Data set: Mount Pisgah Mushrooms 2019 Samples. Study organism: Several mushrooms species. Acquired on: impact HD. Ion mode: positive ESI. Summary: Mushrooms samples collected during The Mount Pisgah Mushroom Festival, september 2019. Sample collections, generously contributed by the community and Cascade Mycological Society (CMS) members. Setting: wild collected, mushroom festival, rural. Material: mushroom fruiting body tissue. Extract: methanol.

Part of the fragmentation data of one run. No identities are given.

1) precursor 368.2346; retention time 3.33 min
94.036 <6>
138.031 <60>
190.103 <8>
208.115 <25>
218.100 <7>
236.112 <40>
254.124 <100>
255.127 <15>
350.223 <8>
368.235 <97>

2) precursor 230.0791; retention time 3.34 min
99.994 <12>
127.007 <100>
128.009 <6>
129.002 <4>
143.004 <6>
186.087 <6>

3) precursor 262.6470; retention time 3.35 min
109.074 <8>
120.055 <17>
127.008 <100>
144.058 <9>
185.078 <12>
186.086 <52>
188.124 <11>
198.105 <8>
230.079 <21>
249.127 <10>

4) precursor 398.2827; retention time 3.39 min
96.052 <9>
184.149 <8>
194.135 <11>
196.151 <14>
224.148 <21>
248.150 <13>
268.177 <12>
380.272 <12>
396.268 <100>
398.283 <98>

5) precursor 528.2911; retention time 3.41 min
120.055 <15>
155.084 <16>
184.054 <23>
229.128 <100>
230.130 <15>
277.203 <33>
309.098 <24>
351.244 <42>
352.143 <27>
526.309 <14>

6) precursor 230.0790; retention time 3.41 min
69.025 <5>
99.994 <10>
110.044 <9>
127.007 <100>
128.009 <5>
143.004 <10>
152.989 <4>
174.095 <6>
186.086 <5>
203.133 <5>

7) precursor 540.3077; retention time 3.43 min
127.007 <15>
153.026 <5>
185.079 <6>
419.230 <9>
437.241 <100>
438.245 <29>
439.243 <8>
496.317 <55>
497.320 <18>
498.330 <19>

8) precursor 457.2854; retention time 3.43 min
130.025 <76>
139.088 <32>
147.053 <21>
157.064 <21>
196.114 <100>
197.117 <12>
242.123 <62>
259.150 <22>
293.198 <29>
457.286 <42>

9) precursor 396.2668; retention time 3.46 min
96.052 <18>
139.088 <19>
156.116 <100>
202.125 <43>
234.133 <50>
252.144 <20>
254.160 <13>
293.199 <10>
394.257 <16>
396.267 <96>

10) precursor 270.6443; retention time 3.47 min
95.021 <10>
127.007 <100>
151.089 <18>
152.989 <13>
163.090 <10>
171.001 <38>
185.078 <28>
186.086 <55>
223.116 <17>
230.079 <30>

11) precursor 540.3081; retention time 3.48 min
127.007 <21>
145.019 <13>
185.078 <13>
293.199 <13>
419.230 <19>
437.241 <100>
438.245 <29>
496.316 <67>
497.320 <22>
498.328 <14>

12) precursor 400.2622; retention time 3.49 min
118.024 <15>
139.088 <30>
156.116 <100>
157.118 <13>
183.130 <15>
201.141 <62>
202.126 <45>
228.143 <14>
293.199 <22>
398.281 <16>

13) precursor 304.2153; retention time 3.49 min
122.034 <6>
123.042 <3>
136.052 <8>
179.110 <12>
189.132 <6>
192.119 <5>
262.203 <14>
290.199 <78>
304.216 <100>

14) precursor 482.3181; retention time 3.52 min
110.044 <26>
125.071 <5>
156.055 <34>
184.054 <4>
249.094 <8>
253.138 <12>
436.312 <21>
437.311 <6>
480.304 <8>
482.318 <100>

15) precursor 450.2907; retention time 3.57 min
110.044 <52>
136.038 <25>
156.054 <74>
184.054 <18>
378.220 <8>
404.283 <10>
406.299 <31>
447.274 <100>
448.277 <35>
450.290 <36>

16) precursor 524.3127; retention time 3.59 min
110.044 <9>
127.007 <21>
209.093 <26>
403.235 <37>
404.238 <11>
406.300 <26>
421.246 <100>
422.249 <27>
480.322 <81>
481.325 <27>

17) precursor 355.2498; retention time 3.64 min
140.119 <18>
152.121 <7>
177.107 <33>
194.135 <20>
198.167 <11>
212.147 <14>
276.219 <32>
277.217 <6>
294.231 <100>
295.234 <18>

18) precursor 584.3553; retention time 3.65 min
104.079 <23>
184.053 <100>
185.057 <6>
412.202 <6>
466.252 <12>
534.316 <10>
566.343 <5>
584.355 <15>

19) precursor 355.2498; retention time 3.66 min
140.120 <58>
152.121 <7>
177.107 <26>
194.135 <19>
198.167 <56>
212.147 <13>
276.219 <37>
277.218 <8>
294.230 <100>
295.234 <18>

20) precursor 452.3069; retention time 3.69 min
110.044 <36>
111.051 <4>
156.055 <40>
157.060 <5>
184.053 <4>
391.288 <5>
406.300 <33>
407.303 <11>
408.312 <5>
452.307 <100>

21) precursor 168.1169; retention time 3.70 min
67.022 <8>
96.017 <9>
103.026 <27>
110.034 <25>
112.049 <32>
120.055 <43>
124.051 <37>
125.058 <100>
126.064 <14>
168.116 <34>

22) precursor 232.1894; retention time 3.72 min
146.073 <3>
147.081 <15>
148.085 <2>
160.090 <2>
188.124 <4>
189.132 <32>
190.137 <6>
202.141 <3>
232.190 <100>

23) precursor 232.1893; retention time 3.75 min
146.072 <3>
147.080 <16>
148.084 <2>
160.090 <2>
161.096 <1>
188.124 <4>
189.132 <31>
190.136 <7>
202.141 <3>
232.190 <100>

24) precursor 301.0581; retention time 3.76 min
110.044 <11>
120.055 <8>
137.036 <81>
138.039 <7>
203.125 <8>
249.133 <17>
258.038 <41>
286.035 <100>
287.038 <17>
301.059 <78>

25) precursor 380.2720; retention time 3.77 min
96.052 <20>
135.068 <22>
210.168 <18>
248.149 <70>
262.167 <22>
266.161 <19>
344.250 <16>
361.277 <100>
362.276 <31>
380.273 <71>

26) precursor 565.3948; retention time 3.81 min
104.080 <13>
110.044 <20>
184.054 <55>
319.218 <8>
406.300 <100>
407.304 <29>
452.309 <12>
522.335 <7>
563.347 <11>
565.395 <88>

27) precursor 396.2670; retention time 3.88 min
70.033 <14>
139.088 <72>
182.134 <18>
222.132 <10>
227.195 <19>
240.144 <21>
374.261 <15>
376.276 <29>
394.288 <100>
396.268 <14>

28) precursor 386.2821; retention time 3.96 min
154.137 <29>
168.154 <22>
193.103 <11>
196.150 <6>
214.163 <100>
215.166 <14>
294.230 <6>

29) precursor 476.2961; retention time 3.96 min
120.055 <25>
139.088 <7>
157.064 <8>
166.065 <11>
184.054 <7>
232.154 <100>
233.156 <17>
278.161 <53>
279.165 <10>
476.300 <19>

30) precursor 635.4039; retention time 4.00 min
104.079 <32>
184.054 <100>
185.057 <6>
335.248 <4>
500.311 <9>
513.366 <8>
518.321 <78>
519.325 <23>
575.324 <6>
